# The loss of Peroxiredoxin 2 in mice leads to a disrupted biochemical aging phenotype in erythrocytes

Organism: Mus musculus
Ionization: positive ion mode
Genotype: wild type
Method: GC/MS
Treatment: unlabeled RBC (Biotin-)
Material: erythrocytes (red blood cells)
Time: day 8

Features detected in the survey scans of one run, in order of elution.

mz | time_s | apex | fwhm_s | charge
118.4 | 946 | 6.6e4 | 1 | -
71.4 | 946 | 6.3e4 | 1 | -
204.7 | 946 | 1.0e5 | 2 | -
72.2 | 947 | 1.3e5 | 3 | -
117.0 | 947 | 7.1e4 | 2 | -
284.3 | 947 | 6.0e4 | 2 | -
280.2 | 947 | 9.6e4 | 2 | -
489.4 | 947 | 6.9e4 | 2 | -
354.8 | 947 | 9.9e4 | 2 | -
190.2 | 947 | 6.4e4 | 3 | -
325.2 | 948 | 1.1e5 | 3 | -
325.9 | 948 | 7.2e4 | 4 | -
134.1 | 948 | 6.4e4 | 6 | -
338.8 | 949 | 6.1e4 | 2 | -
163.0 | 949 | 7.5e4 | 8 | -
176.5 | 949 | 5.9e4 | 2 | -
59.2 | 949 | 9.6e4 | 2 | -
118.1 | 949 | 7.4e4 | 2 | -
119.3 | 949 | 6.9e4 | 2 | -
283.9 | 949 | 6.6e4 | 2 | -
401.1 | 949 | 7.4e4 | 4 | -
279.8 | 950 | 9.8e4 | 5 | -
119.0 | 950 | 8.9e4 | 11 | -
329.1 | 950 | 6.1e4 | 2 | 1
431.1 | 950 | 5.9e4 | 6 | -
203.6 | 950 | 9.7e4 | 2 | -
251.1 | 950 | 8.0e4 | 2 | -
344.1 | 950 | 6.8e4 | 1 | -
266.0 | 951 | 8.3e4 | 1 | -
189.3 | 951 | 7.6e4 | 1 | -
204.7 | 951 | 1.1e5 | 3 | -
190.2 | 951 | 6.9e4 | 3 | -
102.8 | 952 | 6.3e4 | 2 | -
293.1 | 952 | 7.2e4 | 1 | -
339.5 | 952 | 6.6e4 | 2 | -
210.1 | 952 | 7.3e4 | 2 | -
340.2 | 953 | 7.2e4 | 2 | -
195.0 | 953 | 6.8e4 | 1 | -
343.1 | 953 | 1.1e5 | 2 | -
177.2 | 953 | 7.1e4 | 2 | -
280.3 | 953 | 1.8e5 | 4 | -
77.1 | 953 | 7.3e4 | 2 | -
131.0 | 954 | 6.5e4 | 4 | -
203.2 | 954 | 6.5e4 | 2 | -
220.3 | 954 | 6.5e4 | 2 | -
326.6 | 954 | 9.3e4 | 2 | -
250.4 | 954 | 6.8e4 | 3 | -
279.2 | 955 | 6.8e4 | 1 | -
204.4 | 955 | 6.7e4 | 2 | -
95.7 | 955 | 1.8e5 | 2 | -
146.2 | 955 | 1.0e5 | 2 | -
356.1 | 955 | 6.0e4 | 3 | -
429.6 | 955 | 7.1e4 | 2 | -
78.0 | 955 | 8.1e4 | 2 | -
401.2 | 956 | 6.8e4 | 2 | -
204.7 | 956 | 1.1e5 | 1 | -
190.5 | 956 | 1.1e5 | 2 | -
57.1 | 956 | 8.3e4 | 2 | -
77.2 | 956 | 6.8e4 | 2 | -
295.2 | 956 | 6.9e4 | 2 | 1
430.1 | 957 | 1.0e5 | 2 | -
431.1 | 957 | 6.1e4 | 3 | -
209.8 | 957 | 6.8e4 | 1 | -
279.3 | 957 | 9.4e4 | 2 | -
204.2 | 958 | 8.0e4 | 1 | -
297.4 | 958 | 6.1e4 | 2 | -
205.3 | 958 | 1.5e5 | 2 | -
251.1 | 958 | 8.1e4 | 5 | -
324.4 | 958 | 6.1e4 | 1 | -
177.1 | 959 | 9.9e4 | 2 | -
356.3 | 959 | 6.9e4 | 2 | -
145.7 | 959 | 6.7e4 | 1 | -
96.9 | 959 | 6.2e4 | 3 | -
222.1 | 959 | 8.2e4 | 2 | -
249.2 | 959 | 8.2e4 | 2 | -
194.0 | 959 | 7.3e4 | 7 | -
146.3 | 959 | 8.8e4 | 4 | -
103.1 | 959 | 6.7e4 | 2 | -
206.0 | 960 | 2.5e5 | 2 | -
205.0 | 960 | 1.2e5 | 3 | -
354.8 | 960 | 1.1e5 | 1 | -
190.4 | 960 | 1.4e5 | 4 | -
135.1 | 961 | 8.4e4 | 9 | -
162.9 | 961 | 7.8e4 | 2 | -
179.1 | 961 | 7.7e4 | 1 | -
431.1 | 961 | 7.6e4 | 1 | -
189.1 | 961 | 6.4e4 | 1 | -
55.2 | 961 | 6.8e4 | 2 | -
399.0 | 961 | 6.8e4 | 2 | -
280.2 | 962 | 8.9e4 | 3 | -
87.1 | 962 | 6.1e4 | 1 | -
146.7 | 962 | 1.8e5 | 3 | -
415.1 | 962 | 1.1e5 | 7 | 1
328.1 | 962 | 7.1e4 | 1 | -
192.0 | 962 | 1.4e5 | 2 | -
295.1 | 963 | 6.6e4 | 2 | -
145.1 | 963 | 6.0e4 | 2 | -
401.1 | 963 | 6.6e4 | 1 | -
210.2 | 963 | 5.9e4 | 3 | -
204.6 | 964 | 1.1e5 | 6 | -
163.0 | 964 | 7.4e4 | 3 | -
339.1 | 964 | 7.2e4 | 2 | -
145.7 | 964 | 9.9e4 | 2 | -
194.0 | 964 | 7.3e4 | 3 | -
134.7 | 964 | 7.1e4 | 2 | -
204.0 | 964 | 7.0e4 | 1 | -
280.4 | 964 | 1.2e5 | 3 | -
95.3 | 964 | 8.1e4 | 2 | -
237.2 | 964 | 6.2e4 | 1 | -
223.2 | 964 | 5.9e4 | 1 | -
340.3 | 965 | 9.1e4 | 2 | -
401.0 | 965 | 6.4e4 | 2 | 1
264.6 | 965 | 9.5e4 | 3 | -
326.2 | 966 | 9.1e4 | 5 | -
133.2 | 966 | 1.9e5 | 2 | -
77.1 | 966 | 8.4e4 | 3 | -
179.2 | 966 | 6.0e4 | 2 | -
295.0 | 966 | 7.4e4 | 4 | -
78.0 | 966 | 6.1e4 | 6 | -
354.5 | 967 | 7.9e4 | 2 | -
249.1 | 967 | 9.6e4 | 3 | -
219.1 | 967 | 6.5e4 | 2 | -
268.1 | 967 | 7.1e4 | 2 | -
177.0 | 967 | 9.7e4 | 3 | -
279.5 | 967 | 8.7e4 | 2 | -
204.2 | 967 | 6.9e4 | 4 | -
253.1 | 968 | 7.8e4 | 2 | -
95.3 | 968 | 7.5e4 | 2 | -
145.2 | 968 | 5.9e4 | 4 | -
72.3 | 968 | 1.7e5 | 1 | -
266.6 | 968 | 9.5e4 | 1 | -
131.1 | 968 | 6.7e4 | 3 | -
399.2 | 968 | 6.4e4 | 3 | -
354.4 | 969 | 1.1e5 | 2 | -
430.2 | 969 | 1.0e5 | 2 | -
96.7 | 969 | 8.1e4 | 3 | -
266.1 | 969 | 8.1e4 | 4 | -
103.1 | 969 | 7.2e4 | 1 | -
134.5 | 970 | 6.6e4 | 4 | -
206.0 | 970 | 2.5e5 | 8 | -
194.1 | 970 | 9.4e4 | 1 | -
210.2 | 970 | 6.3e4 | 1 | -
77.0 | 970 | 7.2e4 | 2 | -
190.7 | 970 | 1.3e5 | 2 | -
204.8 | 970 | 9.8e4 | 5 | -
284.2 | 970 | 5.9e4 | 2 | -
357.2 | 971 | 6.8e4 | 5 | -
340.1 | 971 | 7.5e4 | 3 | -
328.9 | 971 | 6.2e4 | 1 | -
146.2 | 972 | 5.9e4 | 4 | -
401.1 | 972 | 8.0e4 | 5 | -
89.0 | 972 | 7.3e4 | 1 | -
193.9 | 972 | 6.5e4 | 2 | -
192.1 | 972 | 1.0e5 | 7 | -
117.0 | 972 | 6.4e4 | 3 | -
149.1 | 972 | 9.8e4 | 5 | -
340.6 | 972 | 1.6e5 | 2 | -
148.3 | 972 | 8.5e4 | 2 | -
190.4 | 973 | 1.1e5 | 5 | -
177.1 | 973 | 9.9e4 | 8 | -
268.1 | 973 | 6.3e4 | 3 | -
205.6 | 973 | 1.8e5 | 7 | -
133.7 | 973 | 6.0e4 | 3 | -
191.3 | 974 | 2.1e5 | 1 | -
280.1 | 974 | 1.2e5 | 1 | -
415.9 | 974 | 6.4e4 | 1 | -
204.1 | 974 | 9.2e4 | 2 | -
222.2 | 974 | 6.4e4 | 2 | -
280.6 | 974 | 1.7e5 | 2 | -
248.8 | 974 | 7.8e4 | 2 | -
356.2 | 974 | 7.2e4 | 2 | -
89.1 | 974 | 8.2e4 | 1 | -
295.2 | 974 | 6.4e4 | 1 | -
55.0 | 974 | 6.4e4 | 1 | -
132.8 | 975 | 2.2e5 | 2 | -
146.3 | 975 | 9.3e4 | 1 | -
278.5 | 975 | 6.3e4 | 2 | -
205.3 | 975 | 1.7e5 | 6 | -
326.0 | 975 | 9.1e4 | 7 | -
149.0 | 975 | 1.1e5 | 2 | -
95.1 | 975 | 1.1e5 | 2 | -
253.1 | 976 | 7.1e4 | 3 | -
324.1 | 976 | 7.0e4 | 4 | -
400.8 | 976 | 6.1e4 | 1 | -
194.2 | 976 | 6.1e4 | 5 | -
415.1 | 976 | 8.4e4 | 2 | -
311.2 | 976 | 7.1e4 | 1 | -
295.2 | 976 | 6.9e4 | 3 | -
145.2 | 976 | 6.0e4 | 5 | -
401.0 | 977 | 8.7e4 | 1 | -
132.3 | 977 | 6.4e4 | 2 | -
279.7 | 977 | 6.3e4 | 2 | -
192.4 | 978 | 1.4e5 | 1 | -
134.1 | 978 | 6.7e4 | 3 | -
266.2 | 978 | 6.7e4 | 1 | -
399.1 | 978 | 5.9e4 | 2 | -
131.1 | 978 | 7.1e4 | 4 | -
249.0 | 978 | 1.0e5 | 2 | -
204.5 | 978 | 8.2e4 | 3 | -
265.5 | 978 | 7.6e4 | 2 | -
250.1 | 978 | 6.7e4 | 3 | -
189.1 | 978 | 6.2e4 | 3 | -
71.2 | 978 | 6.1e4 | 6 | -
355.2 | 979 | 1.8e5 | 5 | -
340.0 | 979 | 1.1e5 | 2 | -
133.8 | 979 | 6.5e4 | 2 | -
401.1 | 979 | 6.4e4 | 1 | -
76.3 | 979 | 6.1e4 | 1 | -
237.1 | 979 | 7.2e4 | 1 | -
210.2 | 980 | 8.9e4 | 10 | -
269.2 | 980 | 7.0e4 | 1 | -
295.2 | 980 | 6.2e4 | 1 | -
415.1 | 980 | 9.0e4 | 2 | -
251.1 | 980 | 5.9e4 | 4 | -
279.5 | 980 | 7.0e4 | 1 | -
71.7 | 980 | 6.7e4 | 3 | -
193.1 | 981 | 2.0e5 | 11 | -
205.1 | 981 | 9.2e4 | 2 | -
149.1 | 981 | 9.0e4 | 3 | -
431.1 | 981 | 6.4e4 | 2 | -
280.2 | 981 | 1.2e5 | 7 | -
356.0 | 981 | 1.0e5 | 1 | -
59.1 | 981 | 7.9e4 | 5 | -
343.4 | 981 | 6.3e4 | 1 | -
354.7 | 981 | 8.6e4 | 2 | -
134.2 | 981 | 7.9e4 | 3 | -
190.5 | 982 | 8.0e4 | 3 | -
265.1 | 982 | 1.4e5 | 1 | -
266.5 | 982 | 8.2e4 | 1 | -
146.1 | 982 | 7.5e4 | 6 | -
129.1 | 982 | 1.5e5 | 3 | 1
148.8 | 982 | 6.5e4 | 1 | 1
310.6 | 982 | 1.3e5 | 3 | -
341.9 | 982 | 1.2e5 | 1 | -
220.2 | 982 | 7.5e4 | 3 | -
250.9 | 982 | 6.4e4 | 7 | -
133.0 | 983 | 2.5e5 | 4 | -
103.0 | 983 | 6.3e4 | 6 | -
222.2 | 983 | 6.1e4 | 1 | -
146.5 | 983 | 1.9e5 | 2 | -
204.9 | 983 | 1.3e5 | 3 | -
128.8 | 983 | 8.9e4 | 3 | -
135.0 | 983 | 1.0e5 | 2 | -
192.6 | 984 | 1.2e5 | 2 | -
279.6 | 984 | 8.4e4 | 1 | -
203.6 | 984 | 8.1e4 | 2 | -
266.1 | 984 | 7.8e4 | 3 | -
203.2 | 984 | 6.0e4 | 5 | -
309.2 | 985 | 8.1e4 | 2 | -
162.9 | 985 | 6.0e4 | 3 | -
72.4 | 985 | 2.7e5 | 3 | -
132.6 | 985 | 1.1e5 | 2 | -
325.2 | 985 | 1.6e5 | 1 | -
431.2 | 985 | 7.8e4 | 2 | 1
194.1 | 986 | 1.0e5 | 1 | -
190.4 | 986 | 9.3e4 | 1 | -
176.8 | 986 | 7.3e4 | 2 | -
326.0 | 986 | 1.0e5 | 2 | -
145.2 | 986 | 6.6e4 | 2 | -
284.2 | 986 | 5.9e4 | 2 | -
59.1 | 986 | 1.1e5 | 3 | -
146.2 | 986 | 8.1e4 | 2 | -
202.7 | 986 | 6.9e4 | 2 | -
119.1 | 987 | 1.1e5 | 2 | -
148.3 | 987 | 1.0e5 | 2 | -
71.8 | 987 | 7.3e4 | 2 | -
220.3 | 987 | 6.5e4 | 1 | -
189.2 | 987 | 9.1e4 | 1 | -
355.4 | 987 | 1.1e5 | 1 | -
95.5 | 987 | 1.1e5 | 4 | -
134.1 | 987 | 6.4e4 | 1 | -
266.5 | 988 | 8.6e4 | 2 | -
357.1 | 988 | 6.8e4 | 1 | -
132.4 | 988 | 1.0e5 | 3 | -
204.2 | 988 | 8.0e4 | 2 | -
146.7 | 988 | 1.6e5 | 2 | -
430.1 | 988 | 7.4e4 | 3 | -
190.5 | 989 | 9.4e4 | 2 | -
400.6 | 989 | 6.9e4 | 2 | -
203.4 | 989 | 6.5e4 | 3 | -
205.8 | 990 | 2.4e5 | 12 | -
96.7 | 990 | 6.5e4 | 2 | -
76.9 | 990 | 7.1e4 | 2 | -
177.0 | 990 | 1.1e5 | 6 | -
145.7 | 990 | 8.4e4 | 3 | -
194.1 | 990 | 5.8e4 | 3 | -
221.2 | 991 | 1.9e5 | 2 | -
340.1 | 991 | 6.2e4 | 2 | -
284.3 | 991 | 6.0e4 | 2 | -
324.6 | 991 | 9.9e4 | 2 | -
431.3 | 991 | 9.3e4 | 1 | -
328.0 | 991 | 6.5e4 | 2 | -
295.1 | 991 | 6.9e4 | 2 | -
204.9 | 991 | 1.5e5 | 5 | -
134.9 | 991 | 1.0e5 | 2 | 1
223.1 | 991 | 7.0e4 | 1 | -
283.1 | 992 | 2.1e5 | 2 | -
312.5 | 992 | 7.4e4 | 1 | -
146.4 | 992 | 9.3e4 | 4 | -
326.1 | 992 | 7.9e4 | 3 | -
279.7 | 992 | 6.3e4 | 5 | -
343.0 | 992 | 1.2e5 | 10 | -
203.0 | 992 | 6.4e4 | 2 | -
119.0 | 993 | 7.8e4 | 2 | -
133.8 | 993 | 6.8e4 | 2 | -
354.8 | 993 | 1.1e5 | 2 | -
219.1 | 993 | 6.0e4 | 3 | -
251.1 | 994 | 7.7e4 | 1 | -
135.3 | 994 | 8.1e4 | 4 | -
190.3 | 994 | 7.7e4 | 4 | -
71.8 | 994 | 7.7e4 | 3 | -
355.1 | 995 | 1.8e5 | 5 | -
204.2 | 995 | 7.3e4 | 2 | -
266.2 | 995 | 7.0e4 | 4 | -
145.3 | 995 | 6.3e4 | 2 | -
117.1 | 995 | 5.9e4 | 2 | -
340.5 | 995 | 9.4e4 | 2 | -
329.0 | 995 | 6.4e4 | 1 | -
132.4 | 996 | 1.4e5 | 3 | -
97.0 | 996 | 8.7e4 | 2 | -
203.9 | 996 | 6.4e4 | 3 | -
278.8 | 996 | 6.1e4 | 2 | -
135.1 | 996 | 1.0e5 | 4 | -
149.1 | 996 | 8.3e4 | 5 | -
430.1 | 997 | 7.2e4 | 2 | -
328.0 | 997 | 6.8e4 | 3 | -
204.8 | 997 | 9.1e4 | 2 | -
280.6 | 997 | 2.8e5 | 2 | -
326.0 | 997 | 1.1e5 | 1 | -
401.2 | 998 | 7.6e4 | 3 | -
428.4 | 998 | 6.4e4 | 2 | -
279.3 | 999 | 6.9e4 | 4 | -
179.1 | 999 | 6.2e4 | 2 | -
72.3 | 999 | 2.4e5 | 2 | -
280.2 | 999 | 1.2e5 | 2 | -
325.3 | 999 | 8.4e4 | 2 | -
210.1 | 999 | 6.9e4 | 3 | -
205.2 | 999 | 1.6e5 | 6 | -
117.0 | 999 | 8.1e4 | 2 | -
415.1 | 1000 | 1.0e5 | 3 | -
78.0 | 1000 | 7.4e4 | 4 | -
328.0 | 1000 | 5.9e4 | 1 | -
131.1 | 1000 | 5.8e4 | 3 | -
239.0 | 1000 | 5.9e4 | 1 | -
146.3 | 1000 | 9.8e4 | 2 | -
264.9 | 1000 | 9.5e4 | 4 | -
192.5 | 1000 | 8.1e4 | 2 | -
72.1 | 1001 | 1.5e5 | 2 | -
249.0 | 1001 | 8.1e4 | 7 | -
269.1 | 1001 | 7.4e4 | 2 | -
132.3 | 1001 | 9.6e4 | 2 | -
119.1 | 1001 | 9.4e4 | 3 | -
149.1 | 1001 | 8.7e4 | 3 | -
148.1 | 1001 | 1.3e5 | 18 | -
328.1 | 1001 | 6.3e4 | 3 | -
204.0 | 1002 | 6.9e4 | 3 | -
280.1 | 1002 | 1.2e5 | 4 | -
220.8 | 1002 | 1.5e5 | 2 | -
146.3 | 1003 | 9.8e4 | 2 | -
78.1 | 1003 | 6.6e4 | 2 | -
192.1 | 1003 | 1.0e5 | 4 | -
77.1 | 1003 | 6.7e4 | 2 | -
266.1 | 1003 | 6.6e4 | 6 | -
325.6 | 1004 | 1.0e5 | 2 | -
253.2 | 1004 | 7.8e4 | 1 | -
177.0 | 1005 | 1.2e5 | 3 | -
357.2 | 1005 | 7.2e4 | 2 | -
430.1 | 1005 | 6.7e4 | 2 | -
249.1 | 1005 | 8.1e4 | 2 | -
103.0 | 1005 | 7.1e4 | 3 | -
431.2 | 1005 | 6.0e4 | 4 | -
131.1 | 1005 | 7.9e4 | 2 | -
210.2 | 1006 | 9.4e4 | 1 | -
132.5 | 1006 | 8.3e4 | 2 | -
265.6 | 1006 | 5.9e4 | 1 | -
490.0 | 1006 | 5.9e4 | 1 | -
146.2 | 1006 | 7.1e4 | 2 | -
223.2 | 1006 | 7.1e4 | 1 | -
295.1 | 1006 | 7.1e4 | 2 | -
144.7 | 1006 | 6.6e4 | 2 | -
221.1 | 1007 | 2.1e5 | 3 | -
354.8 | 1008 | 9.4e4 | 2 | -
326.1 | 1008 | 1.2e5 | 4 | -
264.2 | 1008 | 6.6e4 | 1 | -
277.7 | 1008 | 6.2e4 | 1 | -
415.1 | 1008 | 1.1e5 | 4 | -
197.2 | 1008 | 6.0e4 | 3 | -
59.1 | 1008 | 9.2e4 | 8 | -
323.1 | 1008 | 6.3e4 | 1 | -
416.1 | 1008 | 6.1e4 | 2 | -
280.1 | 1009 | 1.4e5 | 3 | -
266.4 | 1009 | 8.6e4 | 3 | -
280.5 | 1009 | 2.3e5 | 2 | -
355.1 | 1009 | 1.5e5 | 3 | -
295.1 | 1009 | 5.9e4 | 2 | -
119.0 | 1009 | 8.8e4 | 5 | -
146.3 | 1010 | 8.8e4 | 3 | -
340.0 | 1010 | 7.4e4 | 3 | -
194.2 | 1010 | 7.0e4 | 3 | -
205.2 | 1010 | 1.4e5 | 5 | -
